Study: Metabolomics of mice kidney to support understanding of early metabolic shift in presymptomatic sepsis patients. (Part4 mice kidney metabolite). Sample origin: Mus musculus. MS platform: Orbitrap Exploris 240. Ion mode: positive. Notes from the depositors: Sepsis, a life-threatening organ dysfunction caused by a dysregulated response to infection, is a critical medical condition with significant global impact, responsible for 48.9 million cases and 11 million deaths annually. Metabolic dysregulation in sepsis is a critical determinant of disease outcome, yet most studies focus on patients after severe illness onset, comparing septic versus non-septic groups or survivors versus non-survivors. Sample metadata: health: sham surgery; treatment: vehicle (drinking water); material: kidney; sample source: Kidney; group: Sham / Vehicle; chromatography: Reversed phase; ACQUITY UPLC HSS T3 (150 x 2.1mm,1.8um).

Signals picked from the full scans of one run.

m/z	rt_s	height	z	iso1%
675.921	569	5.0e5	2	48
601.440	569	2.1e5	-	-
566.859	569	1.6e5	-	-
401.342	569	1.4e5	-	-
631.393	570	1.2e6	2	78
615.455	570	3.8e5	-	-
609.380	571	1.5e6	2	65
258.243	571	9.1e5	1	21
660.490	571	2.0e5	-	-
587.367	572	1.7e6	2	69
556.442	572	1.6e6	1	30
636.399	572	1.1e6	1	37
395.277	572	2.3e5	-	-
616.462	573	3.2e5	-	-
355.285	573	1.5e5	-	-
425.215	573	1.2e6	1	25
107.070	573	9.8e5	-	-
329.160	573	8.2e5	1	24
572.437	573	3.4e5	-	-
269.209	573	3.4e5	-	-
280.225	573	2.8e5	-	-
264.253	573	2.5e5	-	-
361.222	573	2.1e5	-	-
680.426	574	8.9e5	1	31
484.385	574	4.3e5	-	-
528.411	574	4.0e5	-	-
456.291	574	1.9e5	-	-
600.468	575	7.3e5	1	31
308.280	575	5.2e5	-	-
440.358	575	5.1e5	-	-
408.253	575	1.7e5	-	-
291.253	575	1.3e6	1	14
396.332	575	7.0e5	1	17
335.279	575	5.3e5	-	-
352.306	575	5.0e5	-	-
433.275	575	3.9e5	2	68
477.301	576	1.4e6	2	56
284.331	576	6.0e5	1	19
579.427	576	1.7e5	-	-
936.569	576	4.6e5	1	50
724.452	576	4.3e5	1	35
644.494	576	2.1e5	-	-
409.329	576	1.7e5	-	-
285.206	577	1.4e6	1	16
455.288	577	1.1e6	2	52
330.337	577	6.2e5	1	21
341.172	577	3.0e5	-	-
892.542	578	6.9e5	1	65
250.178	578	2.4e5	-	-
768.478	578	1.6e5	-	-
848.516	578	1.1e6	1	52
320.243	578	2.0e5	-	-
241.216	578	1.8e5	-	-
387.274	578	1.7e5	-	-
804.490	579	1.4e6	1	51
375.290	579	3.5e5	2	52
298.347	579	1.7e5	-	-
422.311	580	9.8e5	1	24
405.285	580	8.7e5	1	23
395.277	580	2.4e5	-	-
355.285	580	1.6e5	-	-
452.280	580	1.6e5	-	-
760.464	580	1.3e6	1	56
203.128	581	1.6e6	1	9
217.143	581	1.5e6	1	15
716.437	581	1.3e6	1	42
185.117	581	1.0e6	-	-
231.159	581	7.5e5	-	-
397.305	581	3.4e5	-	-
325.178	581	2.5e5	-	-
139.112	581	2.2e5	-	-
834.274	581	1.4e5	-	-
74.096	582	9.2e5	-	-
593.443	582	2.6e5	-	-
227.164	582	2.0e5	-	-
199.133	582	1.9e5	-	-
672.411	582	1.0e6	1	44
628.385	583	7.6e5	1	38
557.414	583	1.7e5	2	84
318.264	584	6.0e5	1	18
593.944	584	2.0e5	-	-
540.332	584	3.8e5	1	34
372.347	584	3.5e5	-	-
394.329	584	2.6e5	-	-
496.306	584	2.3e5	1	45
177.112	584	2.0e5	-	-
584.359	585	5.8e5	1	30
449.318	585	1.8e5	-	-
444.362	586	5.0e5	1	29
267.194	588	2.1e5	-	-
343.296	588	2.0e5	-	-
227.201	589	2.7e5	-	-
406.121	589	2.0e5	-	-
535.400	589	1.4e5	-	-
209.190	590	1.8e5	-	-
383.141	592	2.1e5	-	-
214.217	592	2.0e5	-	-
339.214	592	1.5e5	-	-
571.429	593	2.5e5	-	-
301.238	593	1.5e5	-	-
343.332	595	7.7e5	1	21
571.931	595	1.5e5	2	55
289.237	596	1.6e5	-	-
285.242	597	3.3e5	-	-
412.378	597	2.3e5	-	-
243.195	597	1.6e5	-	-
329.211	598	1.9e5	-	-
568.340	598	1.0e6	1	34
570.422	598	1.7e5	-	-
445.120	599	3.1e5	1	39
526.395	599	1.8e5	-	-
463.131	600	1.3e6	1	39
371.101	600	3.5e5	1	26
480.157	600	3.4e5	1	41
297.082	600	2.9e5	-	-
223.064	600	2.5e5	-	-
167.055	600	1.6e5	-	-
358.241	601	1.7e5	-	-
544.340	602	8.3e5	1	29
353.230	603	4.1e5	-	-
367.251	603	1.8e5	-	-
400.342	603	1.5e5	-	-
272.258	603	1.4e6	1	16
294.240	603	3.9e5	-	-
309.240	605	1.5e5	-	-
360.363	609	1.8e5	-	-
228.232	609	9.9e5	1	14
250.214	609	2.0e5	-	-
549.416	610	2.2e5	-	-
299.258	612	7.6e5	1	17
313.274	612	4.3e5	1	22
261.242	616	5.1e5	1	18
363.172	617	7.6e5	1	21
385.154	617	5.3e5	-	-
394.214	617	1.5e5	-	-
194.115	618	5.0e5	-	-
283.263	618	3.8e5	1	26
305.269	618	1.5e5	-	-
325.235	619	3.0e5	-	-
370.295	620	2.1e5	-	-
527.403	620	1.8e5	-	-
364.342	626	3.6e5	1	27
471.236	626	3.0e5	-	-
487.210	626	1.5e5	-	-
444.299	627	2.4e5	-	-
449.254	627	2.0e5	-	-
371.101	629	4.6e5	1	32
228.232	631	4.2e5	-	-
732.548	631	2.3e5	1	41
688.521	632	3.6e5	1	38
314.269	632	1.6e5	-	-
505.390	633	1.5e5	-	-
515.263	634	2.1e5	-	-
645.499	634	1.7e5	-	-
488.325	634	6.2e5	1	20
408.369	634	4.4e5	1	27
601.472	635	2.0e5	-	-
493.281	635	1.9e5	-	-
379.238	636	4.3e5	1	26
250.086	636	2.3e5	-	-
557.446	636	2.0e5	-	-
362.212	636	1.7e5	-	-
513.419	638	1.8e5	-	-
194.115	638	8.6e5	-	-
341.209	638	3.9e5	1	22
188.128	638	2.3e5	-	-
352.246	638	1.7e5	-	-
285.242	639	1.4e6	1	20
172.133	639	9.0e5	1	11
155.107	639	5.0e5	-	-
468.390	639	5.0e5	1	30
173.117	639	2.3e5	-	-
320.279	639	2.3e5	-	-
749.464	640	1.6e5	2	77
532.352	642	6.2e5	1	29
452.395	642	5.6e5	1	29
727.451	642	2.0e5	2	103
279.232	643	1.7e5	-	-
261.221	643	1.6e5	-	-
401.338	644	1.8e5	-	-
705.438	644	2.9e5	2	69
683.424	646	3.4e5	2	82
600.468	646	5.6e5	-	-
644.495	646	4.5e5	-	-
503.887	646	2.0e5	2	74
368.425	647	3.4e5	-	-
661.411	648	5.4e5	2	73
576.378	648	2.5e5	-	-
639.398	649	6.4e5	2	74
556.442	649	6.3e5	1	35
496.421	649	5.5e5	1	31
617.385	650	6.7e5	2	87
512.416	650	6.0e5	-	-
485.356	652	1.6e5	-	-
595.372	653	8.6e5	2	73
424.364	653	3.5e5	-	-
281.247	653	1.4e5	-	-
672.490	654	2.0e5	-	-
336.326	654	3.1e5	-	-
463.343	654	1.6e5	2	44
573.359	655	9.6e5	2	64
441.330	655	1.8e5	2	38
540.447	656	3.7e5	1	29
620.404	656	1.9e5	-	-
551.346	657	9.5e5	2	60
399.359	658	4.3e5	1	30
584.438	658	2.8e5	1	29
776.574	658	1.9e5	-	-
421.341	658	1.4e5	-	-
529.332	660	7.9e5	2	73
732.547	660	3.4e5	1	44
507.319	661	6.0e5	2	62
584.472	661	1.8e5	-	-
540.411	661	2.8e5	1	36
253.214	662	8.9e5	1	13
688.521	662	5.1e5	1	42
255.232	662	4.2e5	-	-
237.221	662	1.7e5	-	-
485.306	663	3.8e5	-	-
644.495	664	7.6e5	1	35
952.578	664	2.1e5	1	72
496.385	665	2.3e5	-	-
908.552	665	3.4e5	1	49
600.468	666	8.9e5	1	33
463.293	666	1.5e5	-	-
413.266	667	1.2e6	1	26
429.240	667	2.1e5	-	-
556.442	667	1.1e6	1	33
312.363	667	1.7e5	-	-
452.358	667	1.5e5	-	-
864.526	668	3.6e5	1	64
358.368	668	2.0e5	-	-
512.416	669	1.2e6	1	33
628.464	669	2.3e5	1	40
71.086	669	2.6e5	-	-
820.500	670	4.4e5	1	57
468.390	671	1.2e6	1	25
292.285	671	3.8e5	-	-
297.240	671	2.0e5	-	-
654.332	672	1.7e6	1	35
659.288	672	3.1e5	-	-
424.363	673	1.4e6	1	42
637.306	673	2.4e5	-	-
407.337	673	1.5e5	-	-
380.337	673	1.0e6	1	27
363.311	673	6.2e5	1	22
776.473	673	4.0e5	1	54
319.284	674	9.2e5	1	18
336.311	674	6.6e5	1	23
540.411	675	2.3e5	1	34
732.448	676	3.6e5	1	53
269.248	677	3.6e5	-	-
688.421	679	3.0e5	1	44
280.263	679	2.3e5	-	-
644.395	679	2.6e5	1	56
600.368	680	1.6e5	-	-
349.238	681	1.6e5	-	-
289.274	683	2.0e5	-	-
790.589	683	1.5e5	-	-
686.440	683	1.9e5	-	-
746.563	685	2.7e5	1	43
702.537	688	3.9e5	1	43
658.510	689	6.6e5	1	34
548.452	690	2.0e5	-	-
614.484	690	8.4e5	1	38
661.312	692	2.8e5	-	-
570.458	693	9.5e5	1	33
553.408	693	5.4e5	1	30
526.432	695	1.0e6	1	28
482.405	696	9.6e5	1	30
660.309	696	8.4e5	-	-
678.338	698	4.2e5	-	-
371.363	699	2.4e5	-	-
272.258	699	2.1e5	-	-
438.379	700	5.9e5	-	-
255.232	700	4.5e5	1	18
339.251	700	2.0e5	-	-
315.253	701	4.7e5	1	21
684.297	701	1.6e5	-	-
698.264	704	1.0e6	-	-
703.541	704	1.4e5	-	-
371.316	705	1.1e6	-	-
371.101	705	3.1e5	1	34
393.298	706	3.0e5	1	27
554.176	706	5.4e5	1	47
703.576	706	1.8e5	-	-
372.319	707	2.7e5	-	-
340.358	707	1.8e5	-	-
658.510	708	5.3e5	-	-
699.268	709	3.3e5	-	-
677.335	710	1.4e6	-	-
615.488	710	2.8e5	-	-
430.389	711	6.7e5	1	28
369.384	711	2.1e5	-	-
691.351	712	1.8e5	-	-
570.458	712	8.1e5	1	34
686.505	714	1.4e5	-	-
440.410	715	1.5e6	1	29
526.432	715	9.2e5	1	27
377.229	715	2.2e5	-	-
427.378	716	2.2e5	-	-
483.409	716	2.1e5	-	-
270.279	716	1.5e5	-	-
394.353	719	2.5e5	-	-
642.479	719	2.5e5	1	33
439.382	719	1.9e5	-	-
300.290	720	3.5e5	-	-
388.394	721	2.2e5	1	39
533.280	721	1.5e5	-	-
598.453	721	3.1e5	1	42
554.429	726	3.4e5	-	-
510.400	729	3.2e5	1	29
278.245	732	9.4e5	1	16
658.510	733	2.0e5	1	34
466.374	733	2.3e5	1	28
614.484	735	2.4e5	1	35
297.279	735	1.6e5	-	-
570.458	737	2.6e5	1	36
642.479	739	2.2e5	1	34
526.431	739	2.8e5	1	35
482.405	743	3.0e5	1	27
598.453	744	2.5e5	1	43
479.371	744	3.7e5	1	30
369.240	744	2.4e5	-	-
385.379	744	1.9e5	-	-
331.284	745	8.6e5	1	21
313.274	745	7.8e5	1	19
289.274	745	2.8e5	-	-
438.379	745	2.7e5	-	-
439.379	746	1.9e5	-	-
394.353	746	2.4e5	-	-
427.303	747	3.3e5	1	28
554.429	747	2.9e5	1	32
333.300	748	2.2e5	-	-
350.327	748	2.0e5	-	-
348.275	750	2.3e5	-	-
510.400	752	2.1e5	-	-
672.526	759	1.7e5	-	-
628.500	763	2.9e5	1	32
584.473	767	3.8e5	1	32
540.447	769	4.1e5	1	35
496.421	772	4.4e5	1	27
87.078	774	2.2e5	-	-
282.279	776	1.1e6	1	21
304.261	776	3.4e5	-	-
452.395	777	3.3e5	-	-
408.368	777	1.7e5	-	-
71.086	781	2.3e5	-	-
239.237	781	1.2e6	1	20
362.327	781	1.2e6	1	26
374.307	781	8.4e5	1	21
691.529	781	4.6e5	1	38
379.262	781	4.2e5	1	26
373.311	781	3.0e5	-	-
357.280	781	2.8e5	-	-
431.209	781	2.6e5	-	-
75.950	781	2.3e5	-	-
709.540	781	1.9e5	-	-
395.237	781	1.6e5	-	-
271.263	781	1.5e5	-	-
807.573	781	1.5e5	-	-
690.533	781	1.4e5	-	-
257.248	782	3.3e5	-	-
686.577	782	2.5e5	1	63
388.323	783	3.9e5	1	26
393.278	783	2.0e5	-	-
387.326	783	1.7e5	-	-
584.473	784	2.7e5	1	37
270.279	784	1.6e5	-	-
806.570	785	2.2e5	-	-
540.447	787	2.4e5	1	27
87.084	789	2.4e5	-	-
452.395	794	2.3e5	-	-
628.500	794	1.6e5	-	-
584.473	797	2.0e5	-	-
540.447	799	2.5e5	1	37
496.421	804	2.5e5	-	-
452.395	809	2.7e5	-	-
303.289	812	1.5e5	-	-
427.391	812	1.6e5	-	-
628.500	827	1.7e5	1	42
281.246	829	1.6e5	-	-
584.474	830	1.9e5	1	39
366.373	835	2.5e5	-	-
540.447	835	2.4e5	1	36
496.421	839	2.7e5	-	-
452.395	843	3.0e5	1	29
303.289	845	2.8e5	-	-
408.368	846	2.2e5	-	-
347.316	848	1.5e5	-	-
364.343	849	1.5e5	-	-
297.279	850	1.6e5	-	-
655.262	857	1.9e5	-	-
670.233	860	2.9e5	1	33
548.452	862	1.6e5	-	-
632.277	862	2.6e5	-	-
654.259	867	6.4e5	-	-
649.304	869	3.3e5	-	-
356.279	869	1.7e5	-	-
367.282	887	2.6e5	1	23
412.379	890	2.3e5	1	35
